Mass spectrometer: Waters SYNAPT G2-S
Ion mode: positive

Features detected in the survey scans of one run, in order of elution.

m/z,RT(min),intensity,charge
139.986,0.63,6.5e2,-
214.915,0.98,1.3e3,-
84.959,0.99,2.1e3,-
110.008,0.99,1.5e3,1
198.938,0.99,8.8e2,-
136.930,0.99,8.2e2,-
230.888,1.01,1.3e3,-
365.101,1.22,2.0e3,1
139.986,1.22,6.8e2,-
156.961,1.22,6.6e2,-
191.939,1.24,8.3e2,-
158.960,1.24,6.7e2,-
136.061,1.30,2.9e3,1
246.860,1.36,6.0e2,-
348.067,1.50,2.0e3,1
190.931,1.75,7.8e2,-
139.986,2.75,6.2e2,-
84.960,3.08,6.7e2,-
280.094,3.22,7.2e2,-
230.888,3.73,6.4e2,-
139.986,3.90,6.9e2,-
194.116,4.06,6.7e2,-
428.032,4.09,1.8e3,-
112.955,4.20,7.8e2,-
173.077,4.24,6.1e2,-
280.094,4.32,6.4e2,-
89.939,4.47,7.6e2,-
112.955,4.48,9.8e2,-
428.032,4.51,1.9e3,-
195.910,4.73,1.0e3,-
136.061,4.77,8.5e2,-
217.103,4.81,2.1e3,-
130.965,4.83,1.3e3,-
157.082,4.91,8.7e2,-
261.125,4.91,6.9e2,-
89.939,4.96,1.1e3,-
409.964,4.96,7.1e2,-
407.966,4.97,8.3e2,-
280.094,5.05,7.0e2,-
219.052,5.08,6.6e2,-
112.955,5.09,1.2e3,-
136.061,5.12,1.1e3,-
217.103,5.20,1.1e3,-
137.987,5.24,1.2e3,-
139.987,5.29,6.2e2,-
261.128,5.34,1.2e3,-
112.955,5.42,1.7e3,-
130.965,5.46,1.4e3,-
139.987,5.58,6.9e2,-
158.095,5.61,1.0e3,-
104.008,5.91,6.3e2,-
137.986,6.00,1.4e3,-
158.960,6.11,8.3e2,-
213.108,6.21,1.3e3,-
208.942,6.40,6.5e2,-
215.123,6.45,6.8e3,1
195.910,6.60,1.3e3,-
190.931,6.62,1.6e3,-
136.061,6.78,8.0e2,-
640.352,6.84,7.8e2,-
112.955,6.88,1.9e3,-
100.956,6.89,7.0e2,-
158.961,6.89,6.7e2,-
96.960,6.93,4.1e3,-
84.959,6.93,1.5e3,-
139.987,6.97,7.4e2,-
130.965,7.00,2.3e3,-
624.129,7.02,9.0e2,-
89.939,7.03,1.3e3,-
98.961,7.09,1.1e3,-
712.358,7.09,1.0e3,-
158.960,7.11,8.5e2,-
830.919,7.16,1.4e3,-
974.083,7.16,8.0e2,-
844.307,7.18,1.2e3,-
677.864,7.19,2.5e3,-
812.238,7.19,1.6e3,-
844.164,7.19,7.8e2,-
739.017,7.20,1.9e3,-
830.753,7.20,8.9e2,3
812.071,7.22,1.8e3,-
738.889,7.23,2.3e3,-
831.251,7.23,1.0e3,-
182.189,7.25,7.2e3,1
678.234,7.25,6.1e2,-
739.146,7.27,1.1e3,-
709.760,7.29,1.0e3,-
844.449,7.33,1.6e3,-
663.576,7.33,1.4e3,-
273.164,7.48,5.5e3,-
239.086,7.48,2.2e3,-
894.029,7.55,1.6e4,-
953.495,7.55,1.4e4,-
953.562,7.55,1.2e4,-
893.777,7.55,1.2e4,-
894.154,7.55,1.0e4,-
953.295,7.55,1.0e4,3
752.971,7.55,8.5e3,-
953.765,7.55,8.3e3,-
1021.603,7.55,8.3e3,-
